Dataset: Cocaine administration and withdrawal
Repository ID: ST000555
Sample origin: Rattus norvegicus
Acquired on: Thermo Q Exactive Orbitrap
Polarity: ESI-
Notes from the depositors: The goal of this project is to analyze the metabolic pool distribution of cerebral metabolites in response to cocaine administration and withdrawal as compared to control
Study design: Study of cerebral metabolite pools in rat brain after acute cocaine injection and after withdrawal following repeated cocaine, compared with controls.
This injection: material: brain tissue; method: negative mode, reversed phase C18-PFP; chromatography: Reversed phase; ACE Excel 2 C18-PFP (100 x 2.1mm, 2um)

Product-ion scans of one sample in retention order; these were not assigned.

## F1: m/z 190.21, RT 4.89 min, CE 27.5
large, above 25% of base peak: 190.20.

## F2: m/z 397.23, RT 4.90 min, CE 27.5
large, above 25% of base peak: 277.20, 352.24, 355.25, 378.60, 380.38. medium, 5-25%: 278.08, 295.72, 296.39, 311.47, 316.09, 323.23, 333.32, 336.25, 353.15, 354.17, 369.21, 370.14, 379.47.

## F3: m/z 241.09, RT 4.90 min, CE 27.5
large, above 25% of base peak: 128.93, 223.14. medium, 5-25%: 110.95. small, below 5%: 81.01, 83.05, 85.05, 157.10, 195.21, 197.20, 221.12, 224.22.

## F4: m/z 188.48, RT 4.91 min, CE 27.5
large, above 25% of base peak: 188.40. small, below 5%: 128.09, 143.14, 144.92, 158.99, 161.15, 163.13, 168.12, 169.28.

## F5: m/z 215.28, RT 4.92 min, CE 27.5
large, above 25% of base peak: 169.10, 197.07. medium, 5-25%: 179.09, 198.10. small, below 5%: 170.09, 171.09, 195.15.

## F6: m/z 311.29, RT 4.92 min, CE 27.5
large, above 25% of base peak: 293.20. medium, 5-25%: 171.10, 211.07, 294.22. small, below 5%: 139.02, 172.08, 193.17, 197.17, 249.31, 267.20, 275.31.

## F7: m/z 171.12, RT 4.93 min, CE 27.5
large, above 25% of base peak: 171.09. small, below 5%: 127.09, 153.05.

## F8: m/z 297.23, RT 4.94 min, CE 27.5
large, above 25% of base peak: 151.04, 225.08. medium, 5-25%: 152.01, 253.19. small, below 5%: 97.13, 132.96, 178.97, 194.89, 197.12, 222.99, 226.16, 228.84, 241.08, 254.21, 269.17, 279.16, 280.90, 282.07.

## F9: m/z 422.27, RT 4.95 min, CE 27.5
large, above 25% of base peak: 123.89, 256.04, 316.13. medium, 5-25%: 203.06, 232.06, 314.31, 317.21, 392.21. small, below 5%: 150.99, 257.12, 377.21, 378.28, 379.22, 390.27, 395.26, 404.39, 406.34, 407.21.

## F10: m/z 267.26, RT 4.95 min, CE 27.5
large, above 25% of base peak: 157.06, 179.14, 181.13, 223.19, 249.14. medium, 5-25%: 85.10, 167.10, 169.14, 180.10, 195.20, 205.18, 224.22, 250.27. small, below 5%: 122.06, 197.24, 221.98, 248.11, 267.01.

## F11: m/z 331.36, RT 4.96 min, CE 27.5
large, above 25% of base peak: 313.25, 314.23. medium, 5-25%: 331.28. small, below 5%: 273.14, 287.16.

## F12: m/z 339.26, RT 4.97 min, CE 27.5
large, above 25% of base peak: 265.11, 277.27, 321.21. medium, 5-25%: 278.21, 322.25. small, below 5%: 171.18, 182.75, 197.16, 209.11, 221.07, 237.13, 253.13, 266.17, 276.20, 283.06, 294.08, 295.23, 296.29.
